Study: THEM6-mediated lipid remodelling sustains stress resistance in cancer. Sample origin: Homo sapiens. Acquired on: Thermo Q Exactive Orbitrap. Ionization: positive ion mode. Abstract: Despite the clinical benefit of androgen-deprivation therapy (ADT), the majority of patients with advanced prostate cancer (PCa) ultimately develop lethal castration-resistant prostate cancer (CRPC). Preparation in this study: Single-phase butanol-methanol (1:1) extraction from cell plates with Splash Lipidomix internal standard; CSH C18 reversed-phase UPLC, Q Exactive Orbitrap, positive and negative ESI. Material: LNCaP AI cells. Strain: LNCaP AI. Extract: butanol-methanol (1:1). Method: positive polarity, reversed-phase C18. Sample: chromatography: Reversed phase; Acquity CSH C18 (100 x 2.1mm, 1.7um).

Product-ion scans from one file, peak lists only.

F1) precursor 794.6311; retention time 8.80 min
653.5499		292
184.0735		999

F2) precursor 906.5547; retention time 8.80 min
808.5860		999
749.5095		854
644.3817		84
625.5143		681
603.5308		110
546.4883		108
448.3914		98
322.7974		82
146.9820		666
146.1525		79
86.0964		171
83.9858		97

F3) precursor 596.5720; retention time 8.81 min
248.2046		55
233.0999		56
151.1978		62
59.0608		999

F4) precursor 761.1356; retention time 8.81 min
185.0770		44
184.0735		999

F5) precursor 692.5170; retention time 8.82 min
577.5168		143
551.5043		999
540.2052		37
95.0858		39
83.0854		43
71.0856		46

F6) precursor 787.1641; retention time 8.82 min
185.0769		49
184.0734		999

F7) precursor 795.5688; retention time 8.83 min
654.5550		278
185.0767		101
184.0735		999

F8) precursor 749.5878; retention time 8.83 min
749.5854		35
387.2914		53
185.0771		132
184.0734		999

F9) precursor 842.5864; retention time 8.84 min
657.5814		999
657.4924		60
606.9447		39
312.0301		41
250.0620		42
240.9303		37
198.0506		37
121.0315		41
114.0550		41
69.0699		54

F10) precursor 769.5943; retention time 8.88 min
769.5972		33
628.5389		651
627.5359		55
340.2931		204
339.2894		236
185.0770		117
184.0735		999
135.1169		32
121.1015		32
95.0857		37
93.0700		32

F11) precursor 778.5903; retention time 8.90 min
116.1434		999

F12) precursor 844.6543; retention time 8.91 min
786.5972		94
659.5862		73
184.0735		999

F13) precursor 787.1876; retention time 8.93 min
185.0769		50
184.0734		999

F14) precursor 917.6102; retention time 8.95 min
786.5963		30
657.5827		999
657.4758		37
341.3057		119
184.0735		349
119.0852		32
95.0856		33
83.0855		39
81.0697		30
71.0856		46

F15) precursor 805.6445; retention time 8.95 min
712.1082		106
577.5216		999
413.8463		100
324.8181		102
287.9146		110
259.9662		98
180.8954		88
88.1124		175

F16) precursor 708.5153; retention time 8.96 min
663.4532		539
663.3449		130
607.3940		999
551.3299		892
500.3881		105
495.2642		546
360.8742		103
249.9098		109
95.9020		86

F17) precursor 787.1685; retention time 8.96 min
185.0769		48
184.0734		999

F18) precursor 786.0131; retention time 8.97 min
184.0734		999

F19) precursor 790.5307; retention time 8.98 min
790.5257		189
747.4927		231
649.5170		841
627.5380		105
605.5498		223
463.2231		40
341.3050		58
187.0810		49
186.0778		310
185.0771		341
184.0735		999
164.0083		462
120.9660		192

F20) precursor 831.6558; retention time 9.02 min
603.5360		999
444.8865		128
335.2577		67
184.0740		74
146.1752		76
136.0917		63
95.9884		64
88.1123		326

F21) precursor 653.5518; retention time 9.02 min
653.5459		999
563.7753		217
266.2962		201
167.9909		191
81.0702		261

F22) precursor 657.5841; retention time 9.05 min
657.5805		999
367.1556		249
331.4367		266
211.3506		260
188.4177		235
147.8133		261
112.5728		251
103.3764		240
59.3720		199

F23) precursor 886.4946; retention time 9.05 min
788.5193		999
721.3601		35
493.0700		34
467.8589		36
364.8646		38
277.7597		35
151.0186		34

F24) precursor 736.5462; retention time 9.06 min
262.2534		251
184.0735		44
96.8788		35
74.0966		999

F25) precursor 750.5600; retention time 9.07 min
184.0736		46
88.1122		999

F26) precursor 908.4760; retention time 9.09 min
908.4634		50
860.5089		47
788.5191		999
230.0615		46
118.1020		45
71.9889		36

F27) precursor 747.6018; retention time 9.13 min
747.5986		37
606.5421		79
186.0780		188
185.0771		244
184.0735		999

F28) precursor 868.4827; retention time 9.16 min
770.5102		999
683.5947		220
262.7221		39
106.8895		36

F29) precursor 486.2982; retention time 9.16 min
385.5199		999
130.2209		880
122.1936		819
117.0437		761
88.9862		904
79.2095		872

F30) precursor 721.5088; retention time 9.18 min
185.0770		127
184.0735		999
59.0608		35

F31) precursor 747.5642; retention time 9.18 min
606.5434		61
186.0776		51
185.0771		163
184.0735		999

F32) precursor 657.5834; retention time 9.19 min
657.5829		999
369.3361		225
220.2427		141
216.8479		167
144.8524		174
121.1015		172
68.0017		117
57.0700		144

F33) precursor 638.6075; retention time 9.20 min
638.6066		761
311.2943		923
283.2635		999
60.9494		82

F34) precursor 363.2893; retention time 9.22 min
359.2610		978
102.9567		999
93.0699		795
67.0547		976

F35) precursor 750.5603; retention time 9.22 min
184.0735		63
88.1122		999

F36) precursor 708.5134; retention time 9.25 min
663.4479		267
607.3909		999
551.3286		735
512.9061		172
495.2694		580
435.0580		169
265.1788		149
55.0674		114

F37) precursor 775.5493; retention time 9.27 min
185.0770		126
184.0734		999

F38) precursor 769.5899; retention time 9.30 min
710.5148		247
709.5348		32
629.5505		447
628.5388		38
564.5432		47
184.0735		999
146.9823		49
86.0965		37

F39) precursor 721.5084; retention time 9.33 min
185.0775		119
184.0735		999
59.0608		521

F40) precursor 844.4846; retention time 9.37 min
800.4814		35
752.8540		34
746.5074		999
293.9519		30

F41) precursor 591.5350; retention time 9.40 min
591.5327		999
568.3473		142
349.1626		154
185.0777		118
67.0546		99
57.0703		147

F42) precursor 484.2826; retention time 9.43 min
422.4885		636
407.3060		687
148.8490		550
111.0442		999
108.0741		522
101.0602		716

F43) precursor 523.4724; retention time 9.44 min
523.4747		999
314.1208		95
274.7002		105
121.9338		107
109.1012		96
99.0260		110
95.0858		128
81.0700		126
57.0702		135
55.9831		83

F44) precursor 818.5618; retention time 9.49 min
818.5669		300
775.5208		153
736.4651		88
677.5535		556
633.5804		888
540.1887		88
282.3044		70
184.0731		999
164.0210		74
164.0088		570
153.9555		70
120.9660		107
76.0375		75

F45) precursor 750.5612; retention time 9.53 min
707.4965		135
609.5181		63
164.0084		190
120.9661		57
88.1122		999

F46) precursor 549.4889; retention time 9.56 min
549.4877		999
243.7410		92
229.8386		92
201.9260		102
180.8529		81
97.1014		112
85.9447		83
85.1012		87

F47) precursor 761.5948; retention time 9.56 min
186.0781		39
185.0770		130
184.0735		999

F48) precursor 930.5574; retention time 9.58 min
913.7029		74
810.5969		999
764.8939		74
751.5213		705
726.9610		71
627.5353		808
605.5488		143
518.5406		66
250.9303		63
148.1826		59
146.9820		608

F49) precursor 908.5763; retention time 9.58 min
810.6016		999
791.4883		124
751.5259		765
627.5319		742
605.5512		127
526.3122		112
172.1068		112
146.9819		423
119.0233		87
72.9196		82
70.8817		81

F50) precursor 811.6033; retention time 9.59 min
811.5996		30
628.5356		50
184.0735		999
146.9819		67
86.0965		39

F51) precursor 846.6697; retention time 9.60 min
788.6187		124
661.6022		92
184.0735		999

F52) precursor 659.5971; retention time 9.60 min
659.5985		999
481.4296		163
324.8934		141
166.8731		124

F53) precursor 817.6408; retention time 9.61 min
817.6413		45
633.5802		91
186.0781		206
185.0770		330
184.0734		999
86.0966		34

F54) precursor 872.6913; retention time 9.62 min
814.6263		100
507.6961		52
412.7690		50
394.7767		44
356.7162		47
184.0733		999
146.8277		49
120.9188		45
108.0046		45

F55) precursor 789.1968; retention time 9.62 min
185.0770		39
184.0735		999

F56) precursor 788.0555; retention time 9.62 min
184.0735		999

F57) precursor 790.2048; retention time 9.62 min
185.0770		156
184.0735		999

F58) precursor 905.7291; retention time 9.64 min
861.2206		104
411.7509		84
408.7108		69
306.3492		79
184.0734		999

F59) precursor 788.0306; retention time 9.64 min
184.0736		999

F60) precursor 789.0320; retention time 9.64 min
185.0769		33
184.0734		999

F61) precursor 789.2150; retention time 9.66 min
185.0769		53
184.0735		999

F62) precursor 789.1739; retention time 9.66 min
185.0769		43
184.0734		999

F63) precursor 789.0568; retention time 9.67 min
184.0735		999

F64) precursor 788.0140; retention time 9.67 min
184.0735		999

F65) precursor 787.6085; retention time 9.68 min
184.0734		999

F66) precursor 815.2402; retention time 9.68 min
185.0770		56
184.0735		999

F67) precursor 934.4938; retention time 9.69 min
907.3347		60
814.5334		999
404.8484		57
310.7184		51
271.1633		44
252.2847		51

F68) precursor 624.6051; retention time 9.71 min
59.0608		999

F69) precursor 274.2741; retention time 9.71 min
274.2741		999
77.9188		5

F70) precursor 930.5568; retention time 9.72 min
810.5988		999
751.5289		306
627.5316		678
605.5437		206
535.3757		160
526.6667		174
146.9812		290
141.8392		148
121.8879		134
101.0374		125
86.0965		272

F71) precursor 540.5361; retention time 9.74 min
540.5383		999
327.1993		77
311.2931		242
256.2639		325
171.2081		54
115.1128		49
72.9443		52

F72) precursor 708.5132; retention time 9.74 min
673.6514		258
663.4504		811
607.3884		999
551.3276		867
495.2636		383
341.1623		214
269.2211		258
259.1070		239
185.9531		215

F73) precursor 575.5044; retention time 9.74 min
575.4995		999
284.8893		207
252.6092		187
222.5568		188
173.2522		238
153.2208		199
122.3412		216
95.0857		282
50.1084		153

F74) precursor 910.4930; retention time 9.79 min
910.4864		63
790.5330		999
506.2574		33
411.7682		31
278.3237		30
275.9549		34

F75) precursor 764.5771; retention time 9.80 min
575.5606		44
293.1487		39
264.2697		200
239.0621		40
236.2373		508
187.1179		43
184.0739		209
102.1279		999

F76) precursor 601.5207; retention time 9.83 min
601.5167		999
252.7760		205
235.2861		167
217.9177		197
139.8930		168
133.0859		391
122.1337		186
87.9085		164

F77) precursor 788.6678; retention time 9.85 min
184.0735		999

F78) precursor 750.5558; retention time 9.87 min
609.5637		104
608.5586		32
607.5584		31
185.0771		57
184.0734		258
88.1122		999

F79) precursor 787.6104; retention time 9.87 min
185.0772		58
184.0734		999

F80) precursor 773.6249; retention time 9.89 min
632.5699		999
631.5665		64
293.2844		31
184.0734		326
97.1012		32
95.0855		31
83.0857		32

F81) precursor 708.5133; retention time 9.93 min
663.4427		361
607.3890		999
606.4616		200
551.3267		816
495.2659		251
258.8130		160
98.1223		158
95.0381		160

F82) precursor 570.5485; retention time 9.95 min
570.5460		999
272.2964		52
271.7400		48
247.2516		46
172.1566		51
153.9664		51
133.0859		59
95.0856		118
89.0598		82
85.1013		80
83.0856		68
81.0700		121
72.8948		56
71.0856		89

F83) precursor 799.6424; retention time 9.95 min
185.0770		46
184.0735		999

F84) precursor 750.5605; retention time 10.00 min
88.1122		999

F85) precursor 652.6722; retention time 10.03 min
122.9816		36
88.1122		999
77.0449		32
51.0655		31

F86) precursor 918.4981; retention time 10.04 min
798.5381		999
670.7251		54
276.2770		53
260.1929		49
184.0746		49
115.8482		44
63.9111		46

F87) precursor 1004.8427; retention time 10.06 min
749.8712		643
642.5599		999
307.2983		896
260.1531		555
175.9171		532
96.0876		509

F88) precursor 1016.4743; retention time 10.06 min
918.4918		299
798.5367		999
787.7691		86
650.2188		161
432.0865		86
403.1569		77
275.9342		72
87.9167		73

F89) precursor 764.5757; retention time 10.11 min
378.3558		48
262.2533		151
116.1438		55
102.1280		999

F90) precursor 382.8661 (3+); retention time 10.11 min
364.8537		53
284.8889		999
266.8784		480
262.9067		160
244.8959		65
164.9302		692
142.9481		92

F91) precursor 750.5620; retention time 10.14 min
185.0774		205
184.0735		736
88.1122		999
